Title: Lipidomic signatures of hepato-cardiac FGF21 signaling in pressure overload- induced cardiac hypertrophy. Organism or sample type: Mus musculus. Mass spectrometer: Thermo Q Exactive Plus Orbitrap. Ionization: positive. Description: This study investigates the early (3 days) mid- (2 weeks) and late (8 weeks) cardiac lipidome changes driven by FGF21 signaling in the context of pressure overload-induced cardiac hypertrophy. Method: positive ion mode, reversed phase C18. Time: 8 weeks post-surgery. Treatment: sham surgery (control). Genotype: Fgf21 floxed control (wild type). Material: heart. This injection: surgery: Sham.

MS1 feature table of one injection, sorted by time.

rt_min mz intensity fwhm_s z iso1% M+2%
1.81 307.2492 3.6e5 27 - - -
1.81 152.1265 3.5e5 13 - - -
1.81 275.1866 3.3e5 11 - - -
1.84 280.2383 3.5e5 11 - - -
1.84 186.1683 3.3e5 8 - - -
1.87 212.1475 4.2e5 36 - - -
1.87 233.1287 4.0e5 40 - - -
1.97 226.1803 7.0e5 13 - - -
2.00 268.2383 4.5e5 29 - - -
2.03 235.1918 2.0e6 27 - - -
2.03 184.1809 7.9e5 282 - - -
2.10 269.1762 4.0e5 42 - - -
2.10 705.5199 3.3e5 17 - - -
2.16 262.1551 3.9e5 34 - - -
2.19 209.2014 3.8e5 19 - - -
2.23 228.1786 4.5e5 38 - - -
2.23 283.2380 3.5e5 11 - - -
2.29 264.2182 1.6e6 82 - - -
2.35 198.1968 3.7e5 25 - - -
2.35 320.2809 3.3e5 15 - - -
2.35 170.1290 3.1e5 17 - - -
2.38 224.0261 6.2e5 48 - - -
2.38 295.2605 3.9e5 23 - - -
2.42 189.1026 3.3e5 19 - - -
2.54 339.1258 3.7e5 46 - - -
2.67 182.1291 1.4e6 282 - - -
2.67 198.1684 1.3e6 269 - - -
2.67 259.1806 1.2e6 234 - - -
2.67 225.1710 9.5e5 231 - - -
2.67 181.1702 9.1e5 282 - - -
2.67 157.1700 8.3e5 210 - - -
2.67 271.1653 7.5e5 202 - - -
2.67 253.2217 7.3e5 206 - - -
2.67 313.2122 5.1e5 13 - - -
2.67 307.2129 4.7e5 84 - - -
2.67 279.1816 4.6e5 30 - - -
2.67 152.1265 4.4e5 63 - - -
2.67 170.1371 3.9e5 13 - - -
2.67 236.2122 3.7e5 26 - - -
2.70 162.1120 5.3e5 123 - - -
2.70 223.1556 4.9e5 132 - - -
2.70 317.2337 4.4e5 72 - - -
2.73 187.1443 7.1e5 229 - - -
2.73 262.1551 4.9e5 109 - - -
2.73 280.1655 4.7e5 86 - - -
2.73 188.1647 4.4e5 42 - - -
2.76 198.1603 2.5e6 178 - - -
2.76 208.1447 2.3e6 206 - - -
2.76 212.1759 2.2e6 221 - - -
2.76 200.1397 2.1e6 15 - - -
2.76 177.1238 2.0e6 142 - - -
2.76 253.1659 1.9e6 212 - - -
2.76 255.1704 1.9e6 210 - - -
2.76 230.1501 1.8e6 17 - - -
2.76 244.1658 1.8e6 15 - - -
2.76 282.1813 1.7e6 178 - - -
2.76 208.1335 1.6e6 206 - - -
2.76 251.1947 1.4e6 181 - - -
2.76 280.2133 1.3e6 181 - - -
2.76 269.1860 1.2e6 220 - - -
2.76 226.1551 1.2e6 210 - - -
2.76 238.2026 1.2e6 208 - - -
2.76 264.1707 1.2e6 181 - - -
2.76 258.1814 1.2e6 178 - - -
2.76 211.1918 1.2e6 181 - - -
2.76 201.1236 1.1e6 164 - - -
2.76 268.1656 1.1e6 185 - - -
2.76 168.1134 1.1e6 232 - - -
2.76 195.1688 1.0e6 208 - - -
2.76 266.1976 1.0e6 181 - - -
2.76 212.1395 9.7e5 210 - - -
2.76 255.1816 9.4e5 46 - - -
2.76 294.2290 9.1e5 178 - - -
2.76 252.1820 8.9e5 61 - - -
2.76 207.1606 8.8e5 183 - - -
2.76 244.2020 8.7e5 218 - - -
2.76 216.1709 8.5e5 9 - - -
2.76 236.1867 8.4e5 57 - - -
2.76 152.1184 7.9e5 286 - - -
2.76 202.1189 7.8e5 145 - - -
2.76 194.1179 7.5e5 263 - - -
2.76 230.1865 7.4e5 45 - - -
2.76 254.1500 7.2e5 70 - - -
2.76 159.1130 7.1e5 153 - - -
2.76 173.1287 6.9e5 261 - - -
2.76 170.1290 6.8e5 15 - - -
2.76 259.1918 6.3e5 259 - - -
2.76 193.1451 6.2e5 261 - - -
2.76 211.1556 5.7e5 21 - - -
2.76 285.1809 5.7e5 69 - - -
2.76 241.1660 5.6e5 32 - - -
2.76 171.1130 5.5e5 234 - - -
2.76 231.1606 5.3e5 21 - - -
2.76 162.1028 5.0e5 125 - - -
2.76 307.2493 4.8e5 65 - - -
2.76 163.0868 4.6e5 101 - - -
2.76 259.1654 4.6e5 49 - - -
2.76 245.1762 4.5e5 11 - - -
2.76 268.2383 4.5e5 19 - - -
2.76 304.2020 4.4e5 44 - - -
2.76 308.1969 4.2e5 13 - - -
2.76 295.2605 4.0e5 19 - - -
2.80 274.1914 9.0e5 230 - - -
2.80 200.1839 4.3e5 91 - - -
2.80 307.2016 4.1e5 27 - - -
2.80 178.0865 4.0e5 59 - - -
2.95 222.1495 1.1e6 288 - - -
2.98 224.0261 4.9e5 25 - - -
3.08 396.3322 5.5e5 169 - - -
3.08 284.1969 4.4e5 8 - - -
3.08 189.1026 3.9e5 12 - - -
3.11 170.1372 4.8e5 94 - - -
3.11 468.4350 4.7e5 23 - - -
3.11 543.3837 4.2e5 28 - - -
3.11 573.4411 3.7e5 15 - - -
3.11 211.1556 3.5e5 15 - - -
3.14 256.1909 4.4e5 59 - - -
3.14 705.5201 4.1e5 17 - - -
3.17 616.4640 1.2e6 265 - - -
3.17 222.1679 7.8e5 57 - - -
3.17 304.2020 3.8e5 11 - - -
3.21 557.3992 5.7e5 122 - - -
3.24 236.1650 1.1e6 284 - - -
3.24 661.4937 4.1e5 21 - - -
3.27 320.2809 4.1e5 29 - - -
3.27 310.2126 4.0e5 15 - - -
3.33 235.1918 2.3e6 30 - - -
3.33 173.1077 5.2e5 227 - - -
3.36 196.1335 2.2e6 263 - - -
3.36 210.1491 1.7e6 267 - - -
3.36 207.1130 5.9e5 280 - - -
3.36 183.1213 5.4e5 252 - - -
3.36 233.1287 3.9e5 13 - - -
3.39 180.1385 2.3e6 265 - - -
3.39 178.1077 4.2e5 19 - - -
3.43 272.1970 4.2e5 19 - - -
3.43 331.2493 4.1e5 23 - - -
3.46 419.3160 9.7e5 19 - - -
3.46 200.1839 5.7e5 103 - - -
3.52 222.1965 2.0e6 261 - - -
3.52 169.1418 1.2e6 282 - - -
3.52 224.2122 7.7e5 208 - - -
3.52 313.2123 4.8e5 21 - - -
3.52 178.0865 4.6e5 24 - - -
3.52 236.2122 4.6e5 39 - - -
3.55 237.1961 2.4e6 210 - - -
3.55 255.2179 1.6e6 179 - - -
3.55 235.1444 1.5e6 269 - - -
3.55 164.1185 1.5e6 210 - - -
3.55 196.1699 1.4e6 263 - - -
3.55 298.2489 9.7e5 179 - - -
3.55 284.2444 7.2e5 228 - - -
3.55 238.1439 6.7e5 278 - - -
3.55 288.2071 6.4e5 255 - - -
3.55 155.1545 5.6e5 292 - - -
3.55 268.2383 5.3e5 66 - - -
3.55 302.2227 5.0e5 238 - - -
3.55 151.1121 4.7e5 24 - - -
3.55 295.2605 4.2e5 15 - - -
3.58 247.1806 1.5e6 263 - - -
3.58 267.2067 7.7e5 280 - - -
3.58 266.1387 6.0e5 257 - - -
3.58 152.1436 5.8e5 286 - - -
3.58 283.2381 5.0e5 81 - - -
3.58 228.1498 4.7e5 47 - - -
3.61 210.1603 2.5e6 284 - - -
3.61 239.1866 2.4e6 261 - - -
3.61 290.2339 2.4e6 232 - - -
3.61 215.1756 2.4e6 263 - - -
3.61 266.2339 2.4e6 210 - - -
3.61 277.2387 2.4e6 181 - - -
3.61 196.1447 2.4e6 261 - - -
3.61 233.1651 2.3e6 261 - - -
3.61 234.1603 2.3e6 261 - - -
3.61 201.1600 2.3e6 210 - - -
3.61 220.1447 2.3e6 263 - - -
3.61 175.1233 2.1e6 265 - - -
3.61 252.1707 2.1e6 206 - - -
3.61 255.2067 2.1e6 263 - - -
3.61 243.1705 2.1e6 179 - - -
3.61 229.1549 2.1e6 178 - - -
3.61 701.6202 2.1e6 56 1 48 -
3.61 279.2067 2.0e6 206 - - -
3.61 273.2074 2.0e6 179 - - -
3.61 223.1918 2.0e6 210 - - -
3.61 272.2220 2.0e6 265 - - -
3.61 290.2227 2.0e6 261 - - -
3.61 249.1963 2.0e6 206 - - -
3.61 275.2231 1.9e6 111 - - -
3.61 251.2231 1.8e6 261 - - -
3.61 240.1707 1.8e6 261 - - -
3.61 215.1393 1.8e6 261 - - -
3.61 237.2074 1.8e6 263 - - -
3.61 226.1915 1.7e6 181 - - -
3.61 291.2179 1.7e6 180 - - -
3.61 209.1287 1.7e6 263 - - -
3.61 267.2179 1.6e6 181 - - -
3.61 257.1860 1.6e6 210 - - -
3.61 280.2020 1.6e6 206 - - -
3.61 301.2387 1.6e6 174 - - -
3.61 249.1599 1.6e6 210 - - -
3.61 207.1858 1.5e6 223 - - -
3.61 681.6515 1.5e6 60 1 37 -
3.61 240.2070 1.5e6 208 - - -
3.61 278.2228 1.5e6 181 - - -
3.61 231.1858 1.5e6 197 - - -
3.61 249.1711 1.5e6 261 - - -
3.61 195.1858 1.4e6 288 - - -
3.61 234.1967 1.4e6 261 - - -
3.61 280.2496 1.4e6 232 - - -
3.61 266.2227 1.4e6 269 - - -
3.61 263.1867 1.4e6 263 - - -
3.61 308.2332 1.4e6 208 - - -
3.61 231.1494 1.3e6 263 - - -
3.61 816.7205 1.3e6 64 1 53 -
3.61 296.2220 1.3e6 269 - - -
3.61 296.1969 1.3e6 178 - - -
3.61 192.1385 1.2e6 265 - - -
3.61 244.1810 1.2e6 263 - - -
3.61 297.2173 1.2e6 180 - - -
3.61 233.1762 1.2e6 263 - - -
3.61 253.1911 1.2e6 261 - - -
3.61 229.1912 1.2e6 183 - - -
3.61 306.2177 1.2e6 206 - - -
3.61 195.1131 1.1e6 267 - - -
3.61 167.1262 1.1e6 269 - - -
3.61 219.1606 1.1e6 206 - - -
3.61 159.1044 1.1e6 139 - - -
3.61 239.2230 1.1e6 259 - - -
3.61 307.2605 1.1e6 228 - - -
3.61 332.2810 1.1e6 181 - - -
3.61 267.1816 1.1e6 271 - - -
3.61 267.1703 1.0e6 232 - - -
3.61 192.1233 1.0e6 179 - - -
3.61 277.2275 1.0e6 210 - - -
3.61 287.2230 1.0e6 208 - - -
3.61 262.2278 9.8e5 261 - - -
3.61 305.2336 9.3e5 181 - - -
3.61 278.1864 9.2e5 208 - - -
3.61 281.1972 9.2e5 181 - - -
3.61 241.1548 9.2e5 212 - - -
3.61 278.1976 9.0e5 164 - - -
3.61 265.2387 8.8e5 210 - - -
3.61 196.1528 8.7e5 313 - - -
3.61 297.1809 8.7e5 260 - - -
3.61 239.1391 8.2e5 229 - - -
3.61 269.2223 7.9e5 178 - - -
3.61 261.1235 7.4e5 210 - - -
3.61 271.2017 7.4e5 214 - - -
3.61 185.2014 7.2e5 261 - - -
3.61 283.2129 7.2e5 179 - - -
3.61 242.2114 7.1e5 269 - - -
3.61 253.2274 7.0e5 267 - - -
3.61 190.1594 7.0e5 263 - - -
3.61 265.1548 6.9e5 232 - - -
3.61 296.2332 6.9e5 261 - - -
3.61 280.1656 6.8e5 173 - - -
3.61 279.1704 6.7e5 210 - - -
3.61 317.2337 6.4e5 37 - - -
3.61 213.1236 6.4e5 225 - - -
3.61 253.2387 6.3e5 203 - - -
3.61 320.2446 6.1e5 183 - - -
3.61 321.2537 6.1e5 143 - - -
3.61 291.2543 6.0e5 246 - - -
3.61 319.2493 6.0e5 162 - - -
3.61 293.2447 5.8e5 168 - - -
3.61 170.1654 5.8e5 259 - - -
3.61 180.1134 5.6e5 255 - - -
3.61 307.2493 5.6e5 77 - - -
3.61 321.2762 5.6e5 130 - - -
3.61 279.1816 5.5e5 77 - - -
3.61 281.2223 5.4e5 225 - - -
3.61 242.1500 5.4e5 32 - - -
3.61 340.3939 5.4e5 96 - - -
3.61 294.1813 5.4e5 215 - - -
3.61 307.2129 5.2e5 105 - - -
3.61 230.1865 5.2e5 24 - - -
3.61 202.1804 5.2e5 83 - - -
3.61 275.1867 4.9e5 94 - - -
3.61 320.2810 4.7e5 9 - - -
3.61 259.1654 4.7e5 11 - - -
3.61 285.3345 4.6e5 47 - - -
3.61 188.1647 4.4e5 28 - - -
3.61 228.1345 4.3e5 28 - - -
3.61 265.1660 4.2e5 45 - - -
3.65 164.1073 2.3e6 267 - - -
3.65 172.1334 2.1e6 286 - - -
3.65 306.2289 2.0e6 232 - - -
3.65 220.1811 1.9e6 263 - - -
3.65 239.1754 1.9e6 263 - - -
3.65 304.2496 1.8e6 265 - - -
3.65 267.2543 1.8e6 267 - - -
3.65 190.1230 1.7e6 263 - - -
3.65 166.1341 1.4e6 263 - - -
3.65 253.1548 1.4e6 261 - - -
3.65 281.2336 1.4e6 208 - - -
3.65 227.1867 1.4e6 230 - - -
3.65 293.2223 1.3e6 263 - - -
3.65 167.1545 1.3e6 267 - - -
3.65 178.1229 1.2e6 311 - - -
3.65 265.1911 1.2e6 263 - - -
3.65 268.2020 1.1e6 181 - - -
3.65 293.2335 1.1e6 181 - - -
3.65 198.1855 1.1e6 263 - - -
3.65 260.1758 1.1e6 267 - - -
3.65 254.1863 9.4e5 261 - - -
3.65 295.2017 9.0e5 208 - - -
3.65 308.2445 8.6e5 200 - - -
3.65 274.2278 7.5e5 181 - - -
3.65 289.2387 7.4e5 202 - - -
3.65 188.1436 7.3e5 234 - - -
3.65 235.1556 7.2e5 210 - - -
3.65 269.1972 7.2e5 139 - - -
3.65 309.2173 6.8e5 194 - - -
3.65 289.2023 6.8e5 257 - - -
3.65 322.2126 6.3e5 230 - - -
3.65 283.1653 6.2e5 373 - - -
3.65 282.2176 6.2e5 117 - - -
3.65 283.2016 6.2e5 189 - - -
3.65 300.2071 5.7e5 255 - - -
3.65 154.1422 5.5e5 278 - - -
3.65 304.2384 5.0e5 187 - - -
3.65 310.2240 4.8e5 15 - - -
3.74 169.0974 6.9e5 269 - - -
3.74 256.1909 5.1e5 135 - - -
3.77 154.1341 1.1e6 284 - - -
3.77 176.0709 5.6e5 259 - - -
3.80 153.1106 2.3e6 265 - - -
3.83 245.1650 1.3e6 263 - - -
3.83 201.1389 6.4e5 193 - - -
3.83 224.1838 6.4e5 263 - - -
3.86 223.1443 2.1e6 212 - - -
3.86 318.2653 7.8e5 179 - - -
3.86 290.1864 5.2e5 225 - - -
3.86 284.1969 4.7e5 10 - - -
3.86 705.5202 4.6e5 36 - - -
3.86 233.1287 4.4e5 11 - - -
3.86 238.1995 3.8e5 17 - - -
3.89 213.1680 5.4e5 288 - - -
3.89 221.2015 3.6e5 11 - - -
3.93 177.1238 1.6e6 30 - - -
3.93 168.1022 6.4e5 293 - - -
3.93 237.1236 5.7e5 255 - - -
3.93 236.1397 4.7e5 34 - - -
3.99 225.1599 1.8e6 267 - - -
3.99 246.1602 1.1e6 288 - - -
3.99 802.5394 1.1e6 7 - - -
3.99 311.1965 7.1e5 232 - - -
3.99 263.1947 4.2e5 19 - - -
3.99 197.1845 4.1e5 19 - - -
3.99 242.2842 3.8e5 11 - - -
4.02 221.1288 9.6e5 263 - - -
4.05 162.1122 6.4e5 124 - - -
4.05 220.1335 6.0e5 259 - - -
4.05 181.1449 4.3e5 21 - - -
4.05 280.2383 3.7e5 32 - - -
4.08 283.2492 1.8e6 261 - - -
4.08 153.1025 1.6e6 263 - - -
4.15 151.1120 4.3e5 32 - - -
4.18 224.1395 7.4e5 282 - - -
4.18 275.2119 6.3e5 261 - - -
4.18 291.2068 5.5e5 164 - - -
4.18 212.1477 5.3e5 77 - - -
4.18 178.1077 4.8e5 68 - - -
4.18 304.2020 4.5e5 39 - - -
4.18 295.2605 4.2e5 17 - - -
4.18 262.2028 3.9e5 68 - - -
4.21 187.1524 8.7e5 271 - - -
4.21 251.2118 6.6e5 261 - - -
4.21 257.1496 4.2e5 17 - - -
4.24 194.1291 1.7e6 263 - - -
4.24 230.1653 1.6e6 261 - - -
4.24 216.1498 5.5e5 259 - - -
4.24 188.1647 4.1e5 13 - - -
4.27 176.1284 1.1e6 269 - - -
4.27 211.1999 7.8e5 276 - - -
4.27 253.2104 5.3e5 168 - - -
4.27 208.1528 5.0e5 208 - - -
4.27 178.0865 4.9e5 52 - - -
4.27 275.1754 3.9e5 7 - - -
4.30 209.2014 4.4e5 38 - - -
4.30 187.1079 3.8e5 21 - - -
4.33 269.1762 5.2e5 86 - - -
4.36 183.1132 8.8e5 212 - - -
4.39 204.1386 7.4e5 286 - - -
4.39 160.0759 6.8e5 270 - - -
4.39 320.2334 6.0e5 257 - - -
4.39 880.6221 5.6e5 15 - - -
4.39 617.4673 3.9e5 23 - - -
4.43 266.1863 1.5e6 261 - - -
4.43 166.1422 7.9e5 225 - - -
4.43 293.1860 5.6e5 153 - - -
4.43 162.0915 5.3e5 280 - - -
4.43 661.4936 4.9e5 44 - - -
4.43 233.1287 4.4e5 37 - - -
4.43 159.1211 3.8e5 11 - - -
4.46 174.1491 1.5e6 282 - - -
4.46 165.1025 1.4e6 263 - - -
4.46 314.2227 5.7e5 259 - - -
4.46 243.1857 5.6e5 204 - - -
